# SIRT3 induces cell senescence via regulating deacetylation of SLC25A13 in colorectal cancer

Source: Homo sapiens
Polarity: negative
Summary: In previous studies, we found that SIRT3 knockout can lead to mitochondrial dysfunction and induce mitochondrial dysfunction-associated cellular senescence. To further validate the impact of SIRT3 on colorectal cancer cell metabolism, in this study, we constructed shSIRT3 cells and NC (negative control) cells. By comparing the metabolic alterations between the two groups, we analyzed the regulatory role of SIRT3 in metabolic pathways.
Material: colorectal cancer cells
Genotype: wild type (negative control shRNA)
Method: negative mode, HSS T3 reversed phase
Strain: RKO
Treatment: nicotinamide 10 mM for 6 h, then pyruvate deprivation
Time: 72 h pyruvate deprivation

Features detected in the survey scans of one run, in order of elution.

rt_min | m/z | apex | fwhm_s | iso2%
0.14 | 216.8753 | 9.5e5 | 21 | -
0.14 | 78.9170 | 1.7e5 | 39 | -
0.16 | 213.9151 | 1.7e5 | 30 | -
0.19 | 122.0228 | 1.1e6 | 4 | -
0.21 | 248.9206 | 3.3e5 | 35 | -
0.21 | 355.8479 | 2.1e5 | 19 | -
0.22 | 116.9266 | 1.7e6 | 5 | -
0.22 | 338.8575 | 6.2e5 | 28 | -
0.22 | 209.9174 | 4.0e5 | 30 | -
0.22 | 240.9007 | 3.0e5 | 34 | -
0.22 | 310.8634 | 2.1e5 | 25 | -
0.22 | 340.8528 | 1.8e5 | 24 | -
0.22 | 342.8531 | 1.7e5 | 25 | -
0.26 | 192.9272 | 1.8e6 | 31 | -
0.26 | 101.0225 | 1.8e6 | 8 | -
0.26 | 96.9677 | 1.3e6 | 13 | -
0.26 | 122.0228 | 1.2e6 | 13 | -
0.26 | 131.0331 | 9.1e5 | 12 | -
0.26 | 90.9316 | 7.9e5 | 29 | -
0.26 | 194.9227 | 7.5e5 | 31 | -
0.26 | 132.8660 | 4.7e5 | 23 | -
0.26 | 239.9021 | 3.8e5 | 35 | -
0.26 | 92.9271 | 3.3e5 | 29 | -
0.26 | 228.9032 | 1.5e5 | 29 | -
0.27 | 116.9266 | 1.7e6 | 26 | -
0.29 | 148.9372 | 2.0e5 | 31 | -
0.31 | 245.8935 | 1.1e6 | 31 | -
0.31 | 309.8550 | 8.5e5 | 27 | -
0.31 | 224.9074 | 8.3e5 | 39 | -
0.31 | 91.9193 | 2.0e5 | 31 | -
0.31 | 455.7846 | 1.9e5 | 26 | -
0.31 | 247.8911 | 1.7e5 | 30 | -
0.32 | 226.9077 | 4.0e5 | 29 | -
0.32 | 146.9215 | 3.0e5 | 31 | -
0.34 | 101.0225 | 1.8e6 | 5 | -
0.36 | 324.8446 | 3.6e5 | 36 | -
0.36 | 306.8578 | 2.2e5 | 35 | -
0.37 | 89.9238 | 4.5e5 | 29 | -
0.37 | 211.9129 | 1.8e5 | 31 | -
0.41 | 127.0130 | 1.7e6 | 37 | -
0.41 | 131.0331 | 8.8e5 | 4 | -
0.41 | 236.9285 | 3.7e5 | 31 | -
0.44 | 96.9677 | 1.3e6 | 13 | -
0.44 | 224.9199 | 9.4e5 | 32 | -
0.44 | 326.8450 | 2.9e5 | 27 | -
0.44 | 241.9101 | 2.7e5 | 30 | -
0.44 | 500.7825 | 2.0e5 | 23 | -
0.46 | 324.8573 | 2.5e5 | 27 | -
0.46 | 244.8833 | 2.2e5 | 31 | -
0.47 | 311.8505 | 3.6e5 | 26 | -
0.47 | 233.9454 | 2.2e5 | 28 | -
0.49 | 96.9582 | 9.5e5 | 12 | -
0.49 | 241.8910 | 2.5e5 | 29 | -
0.49 | 278.8519 | 1.8e5 | 27 | -
0.49 | 285.9073 | 1.7e5 | 30 | -
0.49 | 237.9289 | 1.5e5 | 31 | -
0.51 | 205.9343 | 4.4e5 | 31 | -
0.51 | 348.8577 | 3.9e5 | 28 | -
0.51 | 269.9053 | 3.0e5 | 29 | -
0.51 | 145.9288 | 1.9e5 | 30 | -
0.56 | 208.9338 | 2.0e5 | 28 | -
0.57 | 252.9150 | 1.4e6 | 31 | -
0.57 | 352.8522 | 1.1e6 | 27 | -
0.57 | 233.9293 | 6.1e5 | 33 | -
0.57 | 259.8764 | 4.2e5 | 30 | -
0.59 | 103.9183 | 1.3e6 | 10 | -
0.59 | 242.8861 | 7.1e5 | 32 | -
0.59 | 369.8420 | 2.1e5 | 27 | -
0.59 | 350.8566 | 1.5e5 | 26 | -
0.61 | 101.0225 | 1.9e6 | 23 | -
0.61 | 122.0228 | 1.2e6 | 22 | -
0.61 | 129.0174 | 9.2e5 | 39 | -
0.61 | 131.0331 | 8.7e5 | 19 | -
0.62 | 134.0453 | 1.7e6 | 23 | -
0.64 | 232.8573 | 6.2e5 | 38 | -
0.64 | 234.8544 | 4.1e5 | 38 | -
0.64 | 211.9451 | 3.9e5 | 4 | -
0.64 | 265.8762 | 2.9e5 | 4 | -
0.64 | 423.8347 | 2.1e5 | 4 | -
0.64 | 338.8876 | 2.1e5 | 4 | -
0.66 | 304.9075 | 2.1e6 | 5 | -
0.66 | 389.8850 | 1.9e6 | 4 | -
0.66 | 148.9479 | 1.7e6 | 5 | 47
0.66 | 262.9290 | 1.5e6 | 4 | -
0.66 | 306.9079 | 1.2e6 | 5 | 45
0.66 | 102.9868 | 9.6e5 | 5 | -
0.66 | 264.9262 | 9.2e5 | 4 | -
0.66 | 210.9484 | 6.2e5 | 4 | -
0.66 | 292.8951 | 5.4e5 | 4 | -
0.66 | 200.9511 | 5.1e5 | 4 | -
0.66 | 276.9527 | 4.6e5 | 4 | -
0.66 | 203.0032 | 4.1e5 | 5 | -
0.66 | 321.8978 | 4.0e5 | 4 | -
0.66 | 128.9661 | 3.5e5 | 4 | -
0.66 | 294.8787 | 2.8e5 | 4 | -
0.66 | 466.8321 | 2.6e5 | 4 | -
0.66 | 120.9529 | 2.6e5 | 5 | -
0.66 | 165.9381 | 2.5e5 | 4 | -
0.66 | 273.9099 | 2.5e5 | 4 | -
0.66 | 104.9844 | 1.9e5 | 4 | -
0.67 | 156.9611 | 1.5e6 | 5 | 21
0.67 | 244.9627 | 1.2e6 | 4 | -
0.67 | 114.9866 | 7.7e5 | 4 | -
0.69 | 146.9641 | 1.4e6 | 3 | -
0.71 | 129.9739 | 2.1e6 | 4 | -
0.71 | 333.9367 | 1.4e6 | 3 | -
0.71 | 401.9238 | 1.2e6 | 4 | -
0.71 | 469.9119 | 1.0e6 | 3 | -
0.71 | 394.8889 | 8.2e5 | 6 | -
0.71 | 265.9494 | 6.9e5 | 3 | -
0.71 | 650.8612 | 6.7e5 | 4 | -
0.71 | 365.8861 | 6.1e5 | 3 | -
0.71 | 507.8740 | 3.5e5 | 4 | -
0.72 | 747.8658 | 2.0e6 | 3 | -
0.72 | 770.8624 | 1.9e6 | 4 | -
0.72 | 838.8493 | 1.5e6 | 4 | -
0.72 | 849.8465 | 1.5e6 | 3 | -
0.72 | 156.9736 | 1.4e6 | 5 | -
0.72 | 679.8785 | 1.2e6 | 3 | -
0.72 | 789.8471 | 9.5e5 | 3 | -
0.72 | 224.9614 | 9.3e5 | 4 | -
0.72 | 645.8850 | 8.9e5 | 3 | -
0.72 | 380.9022 | 7.4e5 | 5 | -
0.72 | 906.8369 | 7.1e5 | 4 | -
0.72 | 378.9132 | 7.1e5 | 4 | -
0.72 | 290.9335 | 6.7e5 | 4 | -
0.72 | 358.9207 | 6.2e5 | 5 | -
0.72 | 510.8791 | 5.8e5 | 5 | -
0.72 | 446.9003 | 5.3e5 | 3 | -
0.72 | 514.8876 | 5.2e5 | 4 | -
0.72 | 646.8534 | 5.1e5 | 3 | -
0.72 | 718.8498 | 4.9e5 | 4 | -
0.72 | 756.3543 | 4.7e5 | 3 | -
0.72 | 680.3800 | 4.6e5 | 3 | -
0.73 | 713.8722 | 1.8e6 | 3 | -
0.73 | 781.8593 | 1.7e6 | 3 | -
0.73 | 815.8533 | 1.7e6 | 3 | -
0.73 | 951.8273 | 1.2e6 | 3 | -
0.73 | 755.8522 | 1.2e6 | 3 | -
0.73 | 917.8350 | 1.2e6 | 3 | -
0.73 | 721.8597 | 9.1e5 | 3 | -
0.73 | 1019.8150 | 9.0e5 | 3 | -
0.73 | 891.8268 | 9.0e5 | 3 | -
0.73 | 823.8407 | 8.3e5 | 3 | -
0.73 | 748.3675 | 7.7e5 | 3 | -
0.73 | 925.8212 | 7.1e5 | 3 | -
0.73 | 843.3265 | 7.1e5 | 3 | -
0.73 | 993.8077 | 6.9e5 | 3 | -
0.73 | 687.8649 | 6.9e5 | 3 | -
0.73 | 741.3484 | 5.5e5 | 3 | -
0.73 | 448.8886 | 5.5e5 | 3 | -
0.73 | 582.8744 | 5.4e5 | 4 | -
0.73 | 952.3288 | 4.7e5 | 3 | -
0.73 | 884.8421 | 4.7e5 | 4 | -
0.73 | 858.3356 | 4.5e5 | 3 | -
0.73 | 516.8755 | 4.4e5 | 3 | -
0.73 | 611.8911 | 3.7e5 | 3 | -
0.75 | 623.3905 | 1.6e6 | 3 | -
0.75 | 620.8431 | 1.3e6 | 4 | -
0.75 | 91.0018 | 1.2e6 | 19 | -
0.75 | 665.8704 | 8.1e5 | 3 | -
0.75 | 959.8139 | 7.5e5 | 3 | -
0.75 | 892.7900 | 7.1e5 | 3 | -
0.75 | 1039.8001 | 6.6e5 | 3 | -
0.75 | 1027.8015 | 4.9e5 | 3 | -
0.75 | 926.3225 | 3.6e5 | 3 | -
0.75 | 485.0333 | 3.6e5 | 3 | -
0.76 | 128.9576 | 1.9e6 | 6 | -
0.76 | 96.8359 | 1.6e6 | 4 | -
0.79 | 308.9149 | 2.0e6 | 5 | -
0.81 | 172.9395 | 2.0e6 | 3 | -
0.81 | 420.7688 | 1.9e6 | 3 | -
0.81 | 396.7899 | 1.8e6 | 4 | -
0.81 | 418.7720 | 1.8e6 | 3 | -
0.81 | 422.7659 | 1.2e6 | 3 | -
0.81 | 310.7973 | 9.4e5 | 5 | -
0.81 | 342.8255 | 9.2e5 | 4 | -
0.81 | 118.9289 | 9.0e5 | 3 | -
0.81 | 470.7427 | 7.4e5 | 8 | -
0.81 | 532.6952 | 7.1e5 | 3 | -
0.81 | 252.8387 | 5.5e5 | 5 | -
0.82 | 478.7272 | 1.9e6 | 3 | -
0.82 | 468.6774 | 1.7e6 | 3 | -
0.82 | 398.7871 | 1.6e6 | 4 | -
0.82 | 466.7261 | 1.4e6 | 3 | -
0.82 | 482.7901 | 1.4e6 | 3 | -
0.82 | 408.7215 | 1.3e6 | 3 | -
0.82 | 296.8202 | 1.3e6 | 6 | -
0.82 | 466.6810 | 9.9e5 | 3 | -
0.82 | 164.9077 | 9.7e5 | 3 | -
0.82 | 308.8003 | 6.9e5 | 3 | -
0.84 | 161.9921 | 2.0e6 | 3 | -
0.84 | 340.7809 | 1.9e6 | 3 | -
0.84 | 568.6206 | 1.9e6 | 3 | -
0.84 | 456.6984 | 1.8e6 | 3 | -
0.84 | 350.7631 | 1.7e6 | 3 | -
0.84 | 466.7012 | 1.6e6 | 4 | -
0.84 | 410.7195 | 1.6e6 | 3 | -
0.84 | 510.6623 | 1.6e6 | 4 | -
0.84 | 470.6748 | 1.5e6 | 3 | -
